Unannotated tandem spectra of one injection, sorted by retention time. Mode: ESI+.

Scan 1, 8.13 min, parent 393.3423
major [> 20 %]: 393.342 | minor [≤ 5 %]: 81.074 83.088 95.088 122.041 123.086 125.100 143.090 157.091 169.082 195.118 205.100 320.242 350.223 376.339 377.360 378.214 378.294 390.831 391.185 391.297 391.404

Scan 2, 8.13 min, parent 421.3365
major [> 20 %]: 421.338 | moderate [5–20 %]: 383.340 | minor [≤ 5 %]: 90.976 98.074 101.073 111.120 127.104 137.135 139.041 155.019 167.073 211.148 221.255 289.191 305.262 321.150 335.226 355.272 376.168 378.209 419.205 419.415

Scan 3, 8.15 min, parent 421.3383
major [> 20 %]: 421.337 | moderate [5–20 %]: 111.070 161.130 365.324 419.354 | minor [≤ 5 %]: 101.073 180.997 187.151 219.217 261.157 267.128 285.087 321.202 331.266 334.294 336.282 360.972 364.190 365.287 384.341 405.317 419.413

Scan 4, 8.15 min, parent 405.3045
major [> 20 %]: 137.062 405.306 | moderate [5–20 %]: 173.000 271.112 279.132 283.094 297.329 332.137 337.123 344.335 345.035 346.240 365.207 385.066 385.228 385.353 387.353 391.370 401.714 403.293 403.347 403.405

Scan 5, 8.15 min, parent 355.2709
major [> 20 %]: 355.270 | moderate [5–20 %]: 85.100 95.083 107.089 132.103 143.098 155.072 157.107 196.175 197.125 239.176 257.929 259.177 259.208 263.067 265.102 294.302 313.297 329.287 331.313 353.211 353.274

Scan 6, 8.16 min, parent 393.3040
major [> 20 %]: 393.307 | minor [≤ 5 %]: 76.024 83.086 85.029 85.058 87.979 143.109 149.030 184.126 191.187 208.079 295.192 333.270 334.294 377.331 382.756 391.163 391.180 391.221 391.255 391.301 391.413

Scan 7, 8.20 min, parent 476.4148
major [> 20 %]: 476.420 | moderate [5–20 %]: 123.043 143.122 159.119 182.102 267.129 267.990 279.133 305.138 306.321 324.816 361.202 409.247 417.296 417.382 431.251 434.874 459.385 460.320 473.429 474.314 474.351

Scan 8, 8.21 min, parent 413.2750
major [> 20 %]: 413.274 | moderate [5–20 %]: 95.087 123.075 137.067 159.111 179.072 180.073 185.089 209.137 221.245 223.103 301.152 343.225 349.171 355.310 393.253 393.339 397.214 411.129 411.194 411.226 411.327

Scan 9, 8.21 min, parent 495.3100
major [> 20 %]: 495.308 | moderate [5–20 %]: 184.075 265.099 492.421 493.234 493.274 493.325 | minor [≤ 5 %]: 79.053 95.092 121.104 147.117 150.988 177.149 191.104 236.150 327.135 353.256 353.329 409.273 438.251 490.352 492.371

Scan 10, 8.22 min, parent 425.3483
major [> 20 %]: 425.347 | moderate [5–20 %]: 81.067 85.030 109.102 112.092 123.042 127.117 130.064 135.120 155.069 157.129 165.094 182.094 184.899 196.152 197.084 321.171 353.205 355.290 407.356 423.214 423.348

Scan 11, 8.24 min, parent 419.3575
major [> 20 %]: 419.357 | moderate [5–20 %]: 179.075 210.094 335.340 417.208 417.331 417.425 | minor [≤ 5 %]: 80.947 90.066 97.065 97.098 145.105 149.058 158.102 183.069 203.183 223.102 282.951 333.235 361.295 368.832 374.322

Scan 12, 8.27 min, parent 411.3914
major [> 20 %]: 109.103 | moderate [5–20 %]: 110.106 127.115 309.170 409.229 409.347

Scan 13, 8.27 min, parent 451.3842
major [> 20 %]: 451.388 | moderate [5–20 %]: 139.099 161.127 192.035 197.079 202.905 237.120 258.056 282.287 321.328 380.293 382.179 413.282 449.401 449.428 | minor [≤ 5 %]: 178.121 244.938 249.941 422.403 435.333 436.433 449.315

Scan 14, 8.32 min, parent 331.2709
major [> 20 %]: 331.268 | moderate [5–20 %]: 137.061 149.064 207.123 329.165 | minor [≤ 5 %]: 115.092 126.020 197.077 201.033 216.087 254.998 261.109 273.167 277.272 284.886 311.272 329.212

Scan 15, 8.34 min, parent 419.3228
major [> 20 %]: 419.323 | moderate [5–20 %]: 83.067 183.114 263.246 331.270 331.880 362.180 400.299 417.123 417.249 417.277 417.389 417.437 | minor [≤ 5 %]: 162.046 184.891 200.016 216.930 225.077 332.242 349.183 373.815 417.748

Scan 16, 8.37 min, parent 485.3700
major [> 20 %]: 485.371 | moderate [5–20 %]: 162.090 251.124 338.361 352.816 366.197 377.198 419.171 419.324 483.277 | minor [≤ 5 %]: 90.054 117.073 119.056 120.091 183.067 202.013 268.307 311.847 329.177 352.114 431.289 443.258

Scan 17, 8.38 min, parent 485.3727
major [> 20 %]: 485.368 | moderate [5–20 %]: 142.138 155.019 302.125 333.159 469.446 483.357 | minor [≤ 5 %]: 83.088 88.078 118.066 134.876 165.092 193.087 206.101 262.101 400.203 423.245 423.453 428.243 482.367 483.405 483.571

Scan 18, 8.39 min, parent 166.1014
major [> 20 %]: 124.089 166.101 | moderate [5–20 %]: 81.045 84.046 107.062 125.086 | minor [≤ 5 %]: 133.048 148.087 149.071

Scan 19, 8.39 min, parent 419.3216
major [> 20 %]: 419.323 | moderate [5–20 %]: 90.981 107.064 149.025 207.148 235.141 252.180 255.126 290.188 298.349 349.145 377.242 397.763 405.768 416.339 416.490 417.224 | minor [≤ 5 %]: 237.127 264.235 352.800 374.742 396.753

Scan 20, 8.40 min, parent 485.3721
major [> 20 %]: 485.369 | moderate [5–20 %]: 81.070 123.083 149.076 183.027 321.270 342.257 482.381 483.375 | minor [≤ 5 %]: 115.060 134.971 141.136 153.095 165.057 221.127 252.096 257.169 265.283 283.254 326.232 443.244 453.532

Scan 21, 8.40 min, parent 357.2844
major [> 20 %]: 355.289 357.288 | moderate [5–20 %]: 107.092 123.120 147.120 149.086 175.145 182.901 183.123 201.163 215.184 243.218 249.194 256.122 314.164 325.211 338.339 339.298 | minor [≤ 5 %]: 93.067 125.096 189.163 243.870

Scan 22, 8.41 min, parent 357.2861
major [> 20 %]: 357.287 | moderate [5–20 %]: 96.091 101.061 119.089 135.120 147.118 158.970 162.104 177.172 181.127 189.170 201.166 207.140 214.096 221.159 288.159 289.042 296.254 321.224 339.316 339.351 355.277

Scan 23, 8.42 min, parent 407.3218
major [> 20 %]: 407.321 | minor [≤ 5 %]: 130.062 131.091 140.071 140.959 155.023 161.980 165.121 187.154 193.166 237.214 251.130 277.169 298.371 303.110 323.263 337.115 347.354 379.315 386.766 405.226 405.423

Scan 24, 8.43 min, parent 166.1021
major [> 20 %]: 124.091 166.101 | moderate [5–20 %]: 126.076 | minor [≤ 5 %]: 148.089

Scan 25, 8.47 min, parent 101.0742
major [> 20 %]: 101.072 | moderate [5–20 %]: 100.079 100.114

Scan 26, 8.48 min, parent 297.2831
major [> 20 %]: 85.077 107.087 121.104 135.049 135.116 149.073 156.007 163.154 177.167 238.231 255.185 258.098 265.250 278.988 295.156

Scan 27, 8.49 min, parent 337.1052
major [> 20 %]: 83.092 88.078 94.033 97.102 98.098 109.107 154.059 163.114 169.036 179.092 187.882 225.069 237.116 242.255 246.190 263.175 279.150 289.256 290.115 297.202 318.193 335.373

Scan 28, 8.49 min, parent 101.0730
major [> 20 %]: 101.071 | moderate [5–20 %]: 83.085 | minor [≤ 5 %]: 82.067

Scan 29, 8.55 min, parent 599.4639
major [> 20 %]: 599.461 | moderate [5–20 %]: 86.089 115.049 205.120 233.173 282.274 291.134 297.249 314.142 319.216 354.166 393.368 396.306 397.760 416.252 499.436 556.341 572.434 581.458 596.346 596.461 597.455

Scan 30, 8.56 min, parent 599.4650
major [> 20 %]: 599.462 | moderate [5–20 %]: 299.199 319.223 321.239 597.459 | minor [≤ 5 %]: 182.892 209.184 215.166 239.248 257.231 279.233 281.243 287.685 337.155 381.291 417.331 430.390 581.463 582.467 597.372 597.503 597.875

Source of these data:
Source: Homo sapiens
MS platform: impact
Preparation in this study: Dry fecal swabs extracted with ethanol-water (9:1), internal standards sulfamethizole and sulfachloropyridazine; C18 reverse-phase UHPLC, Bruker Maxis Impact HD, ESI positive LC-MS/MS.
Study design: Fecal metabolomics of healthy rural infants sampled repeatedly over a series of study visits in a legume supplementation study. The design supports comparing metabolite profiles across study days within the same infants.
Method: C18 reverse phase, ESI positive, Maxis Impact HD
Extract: ethanol-water (9:1)
Time: day 2
Clinical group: healthy
Material: feces
Data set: Malawi Legume Study
MassIVE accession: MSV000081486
